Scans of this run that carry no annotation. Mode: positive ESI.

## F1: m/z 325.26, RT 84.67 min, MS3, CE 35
307.3447 (100), 288.9592 (18), 214.8893 (14), 247.1836 (14), 199.4602 (6), 198.2566 (5), 171.1917 (5), 181.1919 (5), 229.0156 (4), 116.6499 (4), 145.0837 (2), 125.1472 (2), 176.9899 (2)

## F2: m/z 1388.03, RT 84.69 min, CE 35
965.5371 (100)

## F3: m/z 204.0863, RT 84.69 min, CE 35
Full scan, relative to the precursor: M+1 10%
167.9228 (100), 113.9364 (73), 186.0229 (36), 137.9658 (34), 125.9662 (26), 143.9514 (18), 156.0464 (18), 149.9984 (7), 162.1237 (5), 145.0095 (2), 96.9718 (2)

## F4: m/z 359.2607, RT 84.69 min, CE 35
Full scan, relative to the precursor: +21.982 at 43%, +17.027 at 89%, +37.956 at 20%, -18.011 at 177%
341.3161 (100), 251.2477 (16), 265.2939 (10), 247.1775 (4), 323.2437 (4), 315.3246 (2)

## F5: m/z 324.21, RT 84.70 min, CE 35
268.1297 (100), 212.1246 (3)

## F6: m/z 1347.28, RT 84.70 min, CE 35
1062.8823 (100)

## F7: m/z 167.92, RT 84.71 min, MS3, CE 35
109.9698 (100), 150.0106 (73), 125.8945 (57), 137.8936 (12), 98.9971 (9), 126.9879 (8), 140.0403 (7), 122.0077 (6), 108.1032 (6)

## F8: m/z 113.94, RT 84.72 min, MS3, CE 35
95.9474 (100)

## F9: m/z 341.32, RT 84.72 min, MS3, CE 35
323.4116 (100), 251.3367 (44), 247.3450 (27), 173.0031 (14), 145.1313 (13), 135.0378 (11), 148.9197 (11), 233.1765 (10), 158.9167 (10), 163.1733 (7), 281.1289 (6), 331.1980 (6), 121.1090 (5), 175.0864 (4), 310.8529 (4), 203.1536 (4), 110.9065 (4), 187.2426 (4), 223.5133 (3), 270.9592 (3), 215.2591 (3), 296.3497 (3), 201.0937 (3), 245.9745 (2), 177.1308 (2), 265.2047 (2), 295.4596 (2), 235.5134 (2)

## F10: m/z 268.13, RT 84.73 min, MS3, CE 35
212.0937 (100), 252.1815 (8)

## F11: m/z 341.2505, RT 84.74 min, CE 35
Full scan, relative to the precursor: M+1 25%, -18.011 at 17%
323.2526 (100), 247.2378 (6), 231.0715 (5), 135.0563 (3), 305.2686 (3)

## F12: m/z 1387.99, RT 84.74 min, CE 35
662.8475 (100), 1369.5383 (55)

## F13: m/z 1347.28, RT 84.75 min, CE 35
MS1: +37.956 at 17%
1094.6172 (100), 1276.5728 (37)

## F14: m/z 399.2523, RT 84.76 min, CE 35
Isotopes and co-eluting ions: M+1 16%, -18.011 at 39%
381.2636 (100), 311.2437 (49), 297.2721 (25), 269.1510 (18), 283.0666 (13), 325.1385 (12), 339.1974 (11), 255.1134 (10), 227.1923 (8), 289.3603 (7), 382.1648 (7), 299.1486 (7), 285.1152 (7), 363.3386 (6), 277.3283 (6), 241.1416 (5), 271.0896 (5), 268.0912 (5), 353.2337 (4), 253.9718 (4), 228.1068 (4), 282.1190 (3), 313.3160 (3), 171.0670 (3), 354.2177 (2), 340.3570 (2), 249.1965 (2), 326.1628 (2)

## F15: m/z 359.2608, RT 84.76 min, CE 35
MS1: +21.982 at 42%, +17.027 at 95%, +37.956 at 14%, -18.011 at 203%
341.3100 (100), 251.2130 (25), 265.2421 (9), 323.2042 (3), 237.0238 (3)

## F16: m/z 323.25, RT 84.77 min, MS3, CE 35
305.2627 (100), 303.3495 (100), 197.1830 (78), 118.9041 (55), 295.3065 (53), 207.3169 (42), 177.1383 (31), 245.4832 (28), 211.0885 (22), 170.8911 (21), 168.9051 (20), 225.3807 (20), 183.0973 (16), 283.2228 (11), 263.1799 (8), 163.0270 (8)

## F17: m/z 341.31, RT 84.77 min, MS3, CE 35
323.2500 (100), 187.3392 (23), 173.0432 (23), 251.2451 (22), 233.2000 (16), 121.1429 (11), 247.2131 (11), 122.7193 (9), 257.3821 (8), 134.6696 (6), 256.5425 (6), 151.1574 (5), 159.4291 (5), 304.9466 (4), 203.0895 (4), 106.8074 (3)

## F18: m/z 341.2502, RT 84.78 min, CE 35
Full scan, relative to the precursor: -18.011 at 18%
323.2690 (100), 247.2954 (7), 231.2042 (5), 135.1097 (3), 305.2833 (3), 299.2034 (3)

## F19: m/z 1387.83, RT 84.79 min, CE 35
1149.4836 (100), 1022.4901 (80)

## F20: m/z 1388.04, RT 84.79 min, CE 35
1997.2507 (100), 1988.7683 (8), 1954.7614 (7), 1955.7870 (5), 1909.0975 (5), 1945.0375 (4), 1969.9675 (3), 1999.9066 (3), 1936.1243 (3), 1987.5032 (3), 1974.6423 (2), 1976.1052 (2), 1981.1044 (2), 1939.8282 (1), 1992.1908 (1), 1934.6310 (1), 1949.2736 (1), 1916.5964 (1), 1973.0631 (1), 1991.1057 (1), 1923.5154 (1), 1998.7371 (1), 1929.7151 (1), 1862.4026 (1), 1980.3031 (1), 1979.6576 (1), 1984.3627 (1), 1918.4418 (1)

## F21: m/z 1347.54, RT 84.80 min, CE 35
1120.8201 (100), 682.2262 (93)

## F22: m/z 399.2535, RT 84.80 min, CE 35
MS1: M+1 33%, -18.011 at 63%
381.3939 (100), 283.1895 (28), 325.1377 (14), 255.2978 (12), 228.0918 (11), 285.1688 (10), 265.2617 (10), 291.3300 (9), 124.9952 (8), 256.0440 (7), 309.1083 (6), 355.2456 (5), 378.7607 (5), 140.8303 (5), 271.0544 (4), 224.9882 (4), 363.0932 (4), 226.2535 (3), 341.0981 (2), 269.1828 (2), 327.3541 (2)

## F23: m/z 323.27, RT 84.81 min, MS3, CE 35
281.5809 (100), 211.0120 (70), 195.3094 (67), 196.1060 (54), 107.1103 (39), 189.2747 (38), 247.4552 (36), 137.0646 (29), 151.2324 (29), 182.9523 (28), 245.0437 (26), 135.1360 (23), 305.3565 (19), 128.8439 (14)

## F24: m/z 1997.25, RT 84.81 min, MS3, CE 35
1987.0364 (100), 1992.0769 (74), 1948.2053 (20), 1890.6074 (15), 1945.8904 (12), 1800.5085 (10), 1952.0911 (9), 1904.9431 (7), 1943.6887 (6), 1962.0022 (6), 1933.8623 (5), 1959.5923 (5), 1974.6138 (4), 1993.7249 (4), 1939.3335 (4), 1765.6428 (3), 1837.7241 (3), 1957.9319 (3), 1798.2554 (3), 1954.0940 (2), 1982.1858 (2), 1936.3713 (2)

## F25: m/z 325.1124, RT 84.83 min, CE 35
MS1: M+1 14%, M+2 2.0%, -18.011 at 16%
288.8327 (100), 268.1423 (81), 269.2689 (58), 307.1559 (28), 270.9788 (23), 162.8115 (14), 247.0457 (5), 252.9048 (5), 144.9562 (4), 126.9326 (3), 212.1110 (3), 259.1926 (3), 217.1618 (2)

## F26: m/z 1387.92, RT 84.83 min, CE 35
533.1318 (100), 486.0755 (41), 930.5103 (16)

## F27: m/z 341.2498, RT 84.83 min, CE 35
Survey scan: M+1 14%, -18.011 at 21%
323.3429 (100), 231.1118 (7), 135.0282 (6), 247.0736 (5), 172.9691 (4), 157.0661 (3), 215.2580 (3), 259.0908 (3), 162.9890 (3), 305.2021 (2), 187.1096 (2), 149.0766 (2), 251.0262 (2)

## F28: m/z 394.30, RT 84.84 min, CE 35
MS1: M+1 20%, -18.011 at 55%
341.3414 (100), 271.2639 (54), 376.3065 (49), 281.2970 (38), 330.3237 (37), 377.1824 (33), 342.6908 (20), 363.2726 (20), 258.1803 (15), 274.1424 (14), 142.8288 (14), 338.9321 (14), 222.9182 (14), 257.1406 (13), 358.8728 (12), 264.1383 (12), 238.1588 (11), 290.2908 (6), 307.1375 (6), 192.7806 (5), 303.9416 (5), 345.0771 (5), 198.9433 (5), 353.0756 (4), 149.9708 (4), 291.2683 (4), 249.3021 (4), 320.3121 (4)

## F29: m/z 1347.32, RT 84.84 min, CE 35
1329.9100 (100), 1029.2366 (82), 1074.4373 (69), 1319.4316 (59), 1263.3892 (56), 608.0315 (55), 1193.3347 (41)

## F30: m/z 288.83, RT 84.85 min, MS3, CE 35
170.9635 (100), 261.3292 (27), 243.1892 (23)

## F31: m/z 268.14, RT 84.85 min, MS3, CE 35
212.1085 (100), 252.2244 (5)

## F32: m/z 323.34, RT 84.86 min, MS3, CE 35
305.5001 (100), 245.3922 (97), 170.9454 (93), 197.2427 (70), 296.2151 (70), 182.9640 (64), 193.0929 (57), 201.0939 (55), 239.0388 (55), 169.3452 (53), 303.1054 (44), 117.0059 (37), 156.8416 (35), 247.3100 (28), 211.1003 (26)

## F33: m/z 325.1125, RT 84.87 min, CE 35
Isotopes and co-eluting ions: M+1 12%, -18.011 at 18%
268.1605 (100), 288.8144 (69), 269.2758 (54), 307.0641 (21), 270.9938 (14), 258.7929 (12), 162.8087 (8), 144.8358 (6), 212.1740 (6), 247.0217 (4), 252.9955 (3), 127.0788 (3), 308.3164 (3), 260.9938 (3), 257.8996 (2)

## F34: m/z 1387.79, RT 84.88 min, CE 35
862.7324 (100)

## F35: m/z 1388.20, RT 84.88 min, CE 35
1216.4338 (100), 906.8918 (47)

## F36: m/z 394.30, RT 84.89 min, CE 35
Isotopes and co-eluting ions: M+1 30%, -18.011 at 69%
341.2697 (100), 376.2177 (60), 377.3006 (42), 358.4062 (20), 353.4356 (18), 228.9204 (9), 173.0609 (8), 151.0101 (8), 302.8300 (6), 333.1573 (5), 359.3804 (4), 179.2151 (4), 115.0948 (4), 271.1653 (4), 194.0780 (4), 338.2198 (4), 267.1340 (3), 224.2228 (3), 208.9292 (3), 349.0413 (3), 257.1364 (3), 134.9661 (3), 145.1220 (3), 232.2013 (3), 215.0438 (2), 136.9430 (2), 213.1487 (2), 304.1740 (2)

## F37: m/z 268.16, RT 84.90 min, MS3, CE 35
212.0908 (100), 252.2607 (8), 165.9891 (2)

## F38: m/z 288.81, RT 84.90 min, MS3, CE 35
270.9369 (100), 224.9553 (94), 126.9560 (91), 153.3062 (46), 215.1317 (39)

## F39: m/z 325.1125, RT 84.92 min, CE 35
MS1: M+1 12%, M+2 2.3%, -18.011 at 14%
288.9745 (100), 268.2215 (74), 269.2132 (67), 307.0607 (22), 271.1293 (20), 253.0805 (10), 246.7445 (10), 258.8136 (7), 192.9242 (6), 211.9764 (5), 266.9944 (4), 137.1400 (4), 258.1736 (3), 242.1902 (3), 145.0899 (3), 199.1993 (3), 204.7692 (3), 287.7290 (2), 162.8706 (2), 223.2425 (2), 192.2036 (2)

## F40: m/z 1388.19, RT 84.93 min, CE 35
792.0013 (100), 1005.8893 (80), 1208.8844 (74), 1284.7261 (56), 994.7709 (55)

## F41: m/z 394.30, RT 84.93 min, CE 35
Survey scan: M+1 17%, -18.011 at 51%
341.3369 (100), 364.3300 (28), 376.1314 (26), 363.0290 (17), 345.0005 (16), 357.7411 (15), 271.0252 (12), 352.2573 (10), 377.3021 (8), 227.2441 (6), 251.2626 (5), 323.3510 (3)

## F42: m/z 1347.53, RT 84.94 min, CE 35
955.2864 (100), 717.2834 (89), 1213.6678 (85), 1330.0013 (82)

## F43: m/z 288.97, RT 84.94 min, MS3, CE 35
270.9669 (100), 211.0675 (28), 235.0041 (10)

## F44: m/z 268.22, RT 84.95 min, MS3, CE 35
212.1432 (100), 253.2122 (3), 149.1976 (2)

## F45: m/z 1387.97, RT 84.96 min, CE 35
1351.5203 (100), 1223.8888 (66), 1344.3765 (45), 1213.1509 (44), 1341.0670 (37), 912.7407 (13)

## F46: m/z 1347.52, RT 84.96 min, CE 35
1029.2880 (100), 531.2262 (75), 738.4899 (56), 805.4578 (55), 719.0673 (34)

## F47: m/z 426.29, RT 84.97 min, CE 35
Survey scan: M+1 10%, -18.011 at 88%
408.1860 (100), 138.9283 (31), 333.8625 (30), 411.3804 (24), 170.8531 (24), 353.9590 (23), 249.2725 (10), 379.9368 (9), 299.1556 (7)

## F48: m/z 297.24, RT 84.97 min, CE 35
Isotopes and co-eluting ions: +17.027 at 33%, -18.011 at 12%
279.2390 (100), 239.1663 (9), 196.9898 (7), 261.2162 (4), 183.1084 (3), 152.9246 (2), 224.9902 (2), 139.0767 (2)

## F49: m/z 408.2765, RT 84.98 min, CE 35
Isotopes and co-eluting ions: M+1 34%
372.9688 (100), 341.3306 (87), 366.3572 (84), 337.3208 (73), 318.8319 (66), 338.0772 (58), 213.0308 (54), 367.1186 (47), 391.1741 (45), 253.2430 (37), 281.0676 (26), 355.1477 (23), 135.1718 (14), 217.2219 (14), 291.0751 (12)

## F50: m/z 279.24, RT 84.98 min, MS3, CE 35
243.1879 (100), 261.3453 (47), 237.5447 (40), 231.8873 (29), 236.0606 (27), 182.9079 (22), 81.0243 (22), 221.0710 (21), 217.2583 (16), 119.1944 (16), 137.1528 (16), 215.2758 (14), 233.3423 (13), 193.1708 (11)

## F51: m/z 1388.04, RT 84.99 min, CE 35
1318.2292 (100), 1307.6223 (16)

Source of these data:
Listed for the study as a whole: food metagenome, blank sample
Acquired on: LTQ-FT (Thermo Fisher Scientific)
Sample: food: Honey; organism: food metagenome
Dataset: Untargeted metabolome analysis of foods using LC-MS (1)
